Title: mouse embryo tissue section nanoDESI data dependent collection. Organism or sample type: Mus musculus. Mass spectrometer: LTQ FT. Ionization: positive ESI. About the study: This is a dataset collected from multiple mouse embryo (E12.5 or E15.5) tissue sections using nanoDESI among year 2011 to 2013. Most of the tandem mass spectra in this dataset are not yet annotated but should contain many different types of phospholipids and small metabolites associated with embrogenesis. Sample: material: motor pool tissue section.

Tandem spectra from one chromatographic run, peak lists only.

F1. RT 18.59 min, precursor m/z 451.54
m/z 134.950 I 313
m/z 155.136 I 265
m/z 172.213 I 245
m/z 188.188 I 201
m/z 192.894 I 289
m/z 217.278 I 597
m/z 229.087 I 491
m/z 276.227 I 249
m/z 279.116 I 289
m/z 281.348 I 495
m/z 298.214 I 361
m/z 340.188 I 996
m/z 385.423 I 254
m/z 394.417 I 242
m/z 399.419 I 269
m/z 401.669 I 198
m/z 405.788 I 266
m/z 416.493 I 210
m/z 417.766 I 273
m/z 432.940 I 864
m/z 433.671 I 999
m/z 434.321 I 986

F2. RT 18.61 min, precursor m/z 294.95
m/z 170.160 I 51
m/z 196.994 I 63
m/z 225.050 I 72
m/z 226.011 I 94
m/z 232.737 I 83
m/z 235.092 I 51
m/z 237.194 I 91
m/z 249.176 I 91
m/z 250.736 I 482
m/z 256.275 I 130
m/z 258.074 I 293
m/z 262.072 I 95
m/z 263.197 I 53
m/z 265.872 I 128
m/z 274.976 I 55
m/z 276.030 I 89
m/z 277.203 I 139
m/z 278.144 I 128
m/z 280.240 I 999
m/z 281.276 I 308
m/z 288.701 I 156
m/z 289.685 I 86

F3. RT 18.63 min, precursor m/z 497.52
m/z 191.008 I 70
m/z 215.186 I 140
m/z 305.196 I 91
m/z 338.971 I 54
m/z 351.202 I 64
m/z 356.707 I 999
m/z 357.367 I 201
m/z 365.159 I 59
m/z 372.188 I 81
m/z 397.344 I 72
m/z 427.313 I 57
m/z 437.513 I 75
m/z 440.227 I 74
m/z 454.369 I 81
m/z 464.312 I 101
m/z 465.391 I 172
m/z 468.571 I 64
m/z 476.771 I 75
m/z 478.317 I 156
m/z 479.554 I 201
m/z 480.421 I 79
m/z 488.079 I 68

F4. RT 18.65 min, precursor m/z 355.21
m/z 111.109 I 30
m/z 139.072 I 24
m/z 174.196 I 24
m/z 174.940 I 40
m/z 255.066 I 34
m/z 267.050 I 999
m/z 268.061 I 164
m/z 280.967 I 20
m/z 282.975 I 20
m/z 285.098 I 138
m/z 286.072 I 11
m/z 307.915 I 42
m/z 310.187 I 13
m/z 311.369 I 32
m/z 319.753 I 55
m/z 335.978 I 53
m/z 337.239 I 237
m/z 339.287 I 50

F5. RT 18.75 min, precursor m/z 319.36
m/z 191.169 I 341
m/z 193.172 I 334
m/z 204.162 I 233
m/z 208.089 I 356
m/z 231.099 I 473
m/z 240.080 I 999
m/z 245.133 I 376
m/z 247.118 I 613
m/z 259.138 I 204
m/z 261.183 I 945
m/z 265.973 I 196
m/z 274.012 I 456
m/z 275.153 I 319
m/z 276.042 I 348
m/z 277.183 I 272
m/z 279.337 I 327
m/z 283.110 I 166
m/z 287.332 I 380
m/z 288.158 I 520
m/z 292.181 I 158
m/z 300.297 I 389
m/z 301.307 I 640

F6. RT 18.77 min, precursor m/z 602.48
m/z 305.147 I 119
m/z 308.104 I 61
m/z 309.193 I 51
m/z 352.172 I 85
m/z 373.180 I 92
m/z 384.332 I 182
m/z 430.402 I 146
m/z 431.508 I 61
m/z 438.354 I 61
m/z 477.268 I 196
m/z 482.124 I 70
m/z 484.156 I 165
m/z 498.362 I 386
m/z 499.350 I 123
m/z 512.229 I 79
m/z 528.197 I 740
m/z 529.259 I 186
m/z 530.292 I 175
m/z 531.259 I 65
m/z 574.225 I 999
m/z 575.332 I 275
m/z 583.657 I 64

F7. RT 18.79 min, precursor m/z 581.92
m/z 217.116 I 170
m/z 243.179 I 92
m/z 261.026 I 732
m/z 262.178 I 999
m/z 330.168 I 214
m/z 331.202 I 556
m/z 342.205 I 290
m/z 343.178 I 580
m/z 344.221 I 184
m/z 455.736 I 187
m/z 456.368 I 346
m/z 457.334 I 95
m/z 521.390 I 152
m/z 534.260 I 242
m/z 535.249 I 733
m/z 536.250 I 156
m/z 539.390 I 113
m/z 550.360 I 114
m/z 553.309 I 374
m/z 554.284 I 118
m/z 563.204 I 286
m/z 565.155 I 150

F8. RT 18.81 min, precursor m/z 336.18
m/z 148.151 I 187
m/z 180.165 I 139
m/z 181.111 I 72
m/z 237.266 I 87
m/z 247.214 I 290
m/z 249.234 I 136
m/z 256.743 I 117
m/z 263.106 I 116
m/z 275.328 I 125
m/z 277.185 I 999
m/z 279.293 I 219
m/z 286.000 I 74
m/z 289.269 I 101
m/z 290.792 I 123
m/z 293.115 I 93
m/z 303.197 I 306
m/z 305.248 I 579
m/z 307.247 I 451
m/z 308.147 I 70
m/z 317.247 I 622
m/z 319.143 I 148
m/z 322.271 I 104

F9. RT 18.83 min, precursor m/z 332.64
m/z 107.897 I 41
m/z 140.075 I 58
m/z 159.880 I 27
m/z 191.139 I 26
m/z 203.219 I 39
m/z 206.032 I 999
m/z 207.049 I 225
m/z 228.167 I 27
m/z 247.095 I 29
m/z 261.144 I 209
m/z 273.243 I 44
m/z 286.159 I 26
m/z 287.092 I 48
m/z 288.128 I 45
m/z 294.163 I 182
m/z 303.195 I 54
m/z 304.110 I 51
m/z 305.164 I 56
m/z 308.369 I 24
m/z 313.251 I 35
m/z 314.172 I 67
m/z 315.212 I 34

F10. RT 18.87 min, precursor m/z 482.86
m/z 201.214 I 999
m/z 278.165 I 124
m/z 301.164 I 667
m/z 309.169 I 103
m/z 340.733 I 520
m/z 341.874 I 483
m/z 357.322 I 204
m/z 375.436 I 132
m/z 395.303 I 155
m/z 410.253 I 153
m/z 423.283 I 151
m/z 425.353 I 145
m/z 438.229 I 145
m/z 439.208 I 103
m/z 443.014 I 174
m/z 443.773 I 241
m/z 446.260 I 117
m/z 450.332 I 186
m/z 451.339 I 364
m/z 465.329 I 434
m/z 466.370 I 257
m/z 467.755 I 129

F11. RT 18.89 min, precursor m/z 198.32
m/z 85.087 I 255
m/z 95.086 I 824
m/z 99.924 I 246
m/z 109.083 I 999
m/z 110.993 I 488
m/z 113.898 I 243
m/z 116.134 I 529
m/z 121.099 I 267
m/z 128.927 I 639
m/z 137.113 I 237
m/z 139.030 I 498
m/z 141.023 I 466
m/z 141.983 I 400
m/z 151.165 I 544
m/z 153.125 I 386
m/z 161.163 I 399
m/z 163.066 I 980
m/z 169.028 I 254
m/z 170.067 I 227
m/z 171.088 I 416
m/z 172.108 I 267
m/z 180.137 I 829

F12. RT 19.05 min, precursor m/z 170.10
m/z 70.060 I 47
m/z 70.976 I 29
m/z 81.025 I 51
m/z 87.958 I 166
m/z 93.121 I 38
m/z 96.070 I 27
m/z 99.052 I 43
m/z 106.995 I 99
m/z 108.905 I 142
m/z 110.944 I 104
m/z 112.925 I 33
m/z 123.088 I 217
m/z 124.051 I 38
m/z 125.023 I 45
m/z 125.985 I 31
m/z 127.024 I 48
m/z 133.144 I 77
m/z 134.080 I 24
m/z 151.082 I 999
m/z 152.127 I 513
m/z 153.103 I 136
m/z 155.137 I 44

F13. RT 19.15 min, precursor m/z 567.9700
m/z 285.119 I 827
m/z 388.893 I 365
m/z 393.325 I 338
m/z 409.433 I 551
m/z 412.936 I 383
m/z 426.456 I 329
m/z 427.292 I 796
m/z 441.154 I 389
m/z 442.239 I 373
m/z 457.517 I 310
m/z 467.960 I 494
m/z 479.157 I 320
m/z 492.237 I 534
m/z 505.327 I 456
m/z 507.305 I 702
m/z 520.844 I 413
m/z 522.422 I 451
m/z 523.499 I 346
m/z 525.345 I 647
m/z 535.322 I 454
m/z 550.549 I 999
m/z 551.360 I 691

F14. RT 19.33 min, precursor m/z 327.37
m/z 185.174 I 17
m/z 186.131 I 999
m/z 206.824 I 17
m/z 209.105 I 22
m/z 213.980 I 25
m/z 236.990 I 31
m/z 248.055 I 29
m/z 248.895 I 31
m/z 251.035 I 23
m/z 252.239 I 21
m/z 253.217 I 34
m/z 263.097 I 38
m/z 266.127 I 20
m/z 280.130 I 36
m/z 283.064 I 157
m/z 291.060 I 69
m/z 292.077 I 22
m/z 294.133 I 290
m/z 295.119 I 92
m/z 296.329 I 29
m/z 309.081 I 238
m/z 310.165 I 43

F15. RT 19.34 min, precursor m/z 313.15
m/z 91.098 I 217
m/z 99.037 I 34
m/z 149.078 I 695
m/z 155.037 I 66
m/z 156.155 I 45
m/z 172.910 I 105
m/z 177.212 I 35
m/z 183.005 I 442
m/z 198.989 I 62
m/z 204.935 I 999
m/z 214.208 I 60
m/z 217.101 I 74
m/z 224.780 I 112
m/z 235.249 I 86
m/z 251.304 I 34
m/z 253.296 I 42
m/z 256.245 I 76
m/z 257.256 I 541
m/z 266.191 I 158
m/z 281.139 I 259
m/z 285.273 I 78
m/z 296.103 I 53

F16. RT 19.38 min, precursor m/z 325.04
m/z 111.046 I 88
m/z 130.859 I 84
m/z 151.142 I 65
m/z 169.101 I 61
m/z 181.032 I 23
m/z 195.024 I 57
m/z 243.244 I 232
m/z 255.306 I 213
m/z 261.168 I 59
m/z 265.183 I 217
m/z 268.939 I 548
m/z 269.869 I 309
m/z 279.183 I 564
m/z 288.352 I 161
m/z 291.132 I 42
m/z 307.356 I 999

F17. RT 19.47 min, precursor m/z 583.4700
m/z 261.096 I 675
m/z 262.107 I 566
m/z 263.157 I 388
m/z 331.186 I 391
m/z 332.293 I 413
m/z 343.125 I 302
m/z 344.225 I 375
m/z 345.300 I 235
m/z 455.976 I 324
m/z 457.319 I 680
m/z 470.235 I 334
m/z 523.348 I 216
m/z 524.343 I 223
m/z 525.376 I 409
m/z 536.207 I 784
m/z 537.391 I 210
m/z 539.292 I 337
m/z 550.172 I 384
m/z 554.266 I 999
m/z 555.421 I 273
m/z 564.377 I 353
m/z 565.413 I 729

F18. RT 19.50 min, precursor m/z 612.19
m/z 283.209 I 430
m/z 329.217 I 278
m/z 354.982 I 492
m/z 356.165 I 661
m/z 423.454 I 264
m/z 441.270 I 253
m/z 454.457 I 246
m/z 499.218 I 486
m/z 521.160 I 318
m/z 526.260 I 273
m/z 527.275 I 319
m/z 551.316 I 462
m/z 552.422 I 253
m/z 553.401 I 334
m/z 565.404 I 258
m/z 566.276 I 373
m/z 567.246 I 523
m/z 575.333 I 305
m/z 579.429 I 566
m/z 584.197 I 475
m/z 593.402 I 839
m/z 594.353 I 999

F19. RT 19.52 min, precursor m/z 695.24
m/z 305.136 I 160
m/z 309.331 I 29
m/z 388.656 I 21
m/z 410.149 I 20
m/z 412.175 I 215
m/z 413.347 I 999
m/z 548.321 I 18
m/z 552.416 I 25
m/z 553.239 I 31
m/z 605.224 I 22
m/z 634.539 I 20
m/z 635.399 I 40
m/z 648.512 I 18
m/z 649.264 I 23
m/z 661.637 I 33
m/z 662.443 I 23
m/z 663.484 I 33
m/z 664.422 I 25
m/z 675.495 I 26
m/z 676.630 I 44
m/z 677.473 I 47
m/z 693.646 I 50

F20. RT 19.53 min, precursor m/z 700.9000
m/z 311.226 I 280
m/z 389.219 I 241
m/z 393.336 I 203
m/z 415.327 I 180
m/z 417.372 I 217
m/z 451.265 I 627
m/z 554.160 I 185
m/z 558.357 I 175
m/z 559.476 I 227
m/z 610.260 I 202
m/z 627.374 I 452
m/z 641.421 I 686
m/z 655.308 I 516
m/z 656.517 I 178
m/z 667.414 I 204
m/z 668.280 I 207
m/z 669.353 I 893
m/z 670.318 I 177
m/z 670.985 I 185
m/z 681.583 I 351
m/z 682.604 I 510
m/z 683.414 I 999

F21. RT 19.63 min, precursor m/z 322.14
m/z 175.185 I 275
m/z 176.060 I 301
m/z 242.241 I 369
m/z 244.021 I 280
m/z 249.140 I 262
m/z 250.223 I 313
m/z 261.246 I 273
m/z 262.210 I 394
m/z 263.210 I 999
m/z 264.214 I 484
m/z 273.253 I 279
m/z 274.925 I 878
m/z 276.079 I 444
m/z 277.178 I 358
m/z 278.173 I 500
m/z 290.188 I 523
m/z 293.055 I 699
m/z 294.254 I 787
m/z 295.290 I 273
m/z 303.218 I 647
m/z 304.308 I 615
m/z 305.232 I 285

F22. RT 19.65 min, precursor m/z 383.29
m/z 191.104 I 15
m/z 241.067 I 20
m/z 267.124 I 14
m/z 278.172 I 16
m/z 293.189 I 28
m/z 295.238 I 22
m/z 305.193 I 999
m/z 312.252 I 15
m/z 315.245 I 15
m/z 321.114 I 293
m/z 322.276 I 26
m/z 323.379 I 32
m/z 324.375 I 53
m/z 325.369 I 18
m/z 339.224 I 20
m/z 349.016 I 537
m/z 350.155 I 19
m/z 351.242 I 37
m/z 364.292 I 16
m/z 365.173 I 35
m/z 366.365 I 18
m/z 367.148 I 80

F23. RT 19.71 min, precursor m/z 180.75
m/z 101.022 I 999
m/z 101.991 I 401
m/z 102.983 I 559
m/z 121.154 I 120
m/z 123.050 I 462
m/z 137.104 I 154
m/z 139.059 I 80
m/z 152.039 I 42
m/z 163.131 I 832
m/z 165.919 I 325
m/z 167.063 I 210

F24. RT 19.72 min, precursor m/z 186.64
m/z 72.009 I 699
m/z 84.003 I 64
m/z 89.104 I 335
m/z 100.017 I 41
m/z 106.096 I 31
m/z 109.895 I 16
m/z 117.143 I 138
m/z 119.044 I 32
m/z 124.984 I 224
m/z 125.923 I 11
m/z 130.087 I 126
m/z 131.168 I 17
m/z 133.128 I 48
m/z 139.866 I 26
m/z 144.853 I 242
m/z 154.187 I 46
m/z 155.081 I 30
m/z 156.056 I 75
m/z 158.051 I 111
m/z 160.057 I 33
m/z 161.970 I 19
m/z 168.033 I 999

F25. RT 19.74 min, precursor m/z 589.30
m/z 305.214 I 902
m/z 306.195 I 999
m/z 307.261 I 295
m/z 416.995 I 45
m/z 432.266 I 104
m/z 442.348 I 73
m/z 463.488 I 42
m/z 476.960 I 57
m/z 485.461 I 127
m/z 503.296 I 53
m/z 504.376 I 51
m/z 517.843 I 46
m/z 529.633 I 82
m/z 530.621 I 93
m/z 531.541 I 151
m/z 543.038 I 59
m/z 545.400 I 113
m/z 556.631 I 61
m/z 560.375 I 45
m/z 561.508 I 48
m/z 570.462 I 94
m/z 571.478 I 123

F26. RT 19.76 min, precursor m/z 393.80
m/z 126.105 I 180
m/z 211.128 I 43
m/z 252.309 I 40
m/z 268.267 I 68
m/z 281.244 I 166
m/z 290.275 I 878
m/z 291.278 I 200
m/z 302.116 I 80
m/z 302.994 I 75
m/z 305.301 I 61
m/z 333.217 I 67
m/z 334.235 I 85
m/z 335.360 I 999
m/z 336.358 I 212
m/z 347.315 I 40
m/z 348.331 I 46
m/z 349.185 I 70
m/z 350.249 I 41
m/z 351.258 I 40
m/z 361.321 I 77
m/z 375.391 I 229
m/z 376.317 I 108

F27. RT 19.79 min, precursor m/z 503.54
m/z 345.302 I 155
m/z 357.275 I 184
m/z 361.815 I 268
m/z 391.216 I 150
m/z 395.225 I 200
m/z 411.245 I 191
m/z 413.265 I 187
m/z 414.148 I 167
m/z 415.314 I 270
m/z 442.417 I 287
m/z 443.317 I 287
m/z 444.453 I 221
m/z 445.378 I 401
m/z 458.165 I 243
m/z 459.150 I 362
m/z 461.319 I 181
m/z 470.326 I 185
m/z 471.381 I 302
m/z 474.060 I 182
m/z 484.528 I 419
m/z 485.379 I 999
m/z 486.267 I 832

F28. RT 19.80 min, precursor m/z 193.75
m/z 86.035 I 37
m/z 94.132 I 35
m/z 116.938 I 37
m/z 123.055 I 27
m/z 125.920 I 148
m/z 126.979 I 124
m/z 135.067 I 60
m/z 138.055 I 53
m/z 147.051 I 83
m/z 150.085 I 251
m/z 151.165 I 89
m/z 152.851 I 45
m/z 165.023 I 182
m/z 166.080 I 999
m/z 167.027 I 29
m/z 168.116 I 42
m/z 171.107 I 40
m/z 175.154 I 165
m/z 176.173 I 71
m/z 178.946 I 134
m/z 184.076 I 81
m/z 187.945 I 67

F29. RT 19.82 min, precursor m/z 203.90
m/z 84.043 I 102
m/z 85.006 I 196
m/z 87.991 I 456
m/z 115.086 I 150
m/z 116.099 I 492
m/z 130.104 I 615
m/z 133.157 I 176
m/z 134.967 I 643
m/z 145.093 I 171
m/z 150.018 I 214
m/z 157.170 I 214
m/z 158.109 I 999
m/z 159.112 I 393
m/z 160.080 I 108
m/z 162.012 I 115
m/z 171.204 I 463
m/z 175.205 I 294
m/z 176.079 I 231
m/z 183.147 I 821
m/z 185.184 I 384
m/z 186.076 I 475
m/z 187.005 I 185

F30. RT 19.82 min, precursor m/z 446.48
m/z 164.099 I 233
m/z 289.095 I 140
m/z 290.054 I 93
m/z 304.283 I 176
m/z 305.150 I 999
m/z 333.235 I 279
m/z 343.108 I 103
m/z 357.302 I 415
m/z 385.358 I 145
m/z 387.383 I 142
m/z 388.857 I 157
m/z 397.270 I 323
m/z 399.363 I 128
m/z 401.230 I 92
m/z 411.248 I 220
m/z 413.346 I 163
m/z 414.220 I 99
m/z 415.260 I 132
m/z 417.237 I 123
m/z 427.409 I 178
m/z 428.374 I 108
m/z 429.383 I 264
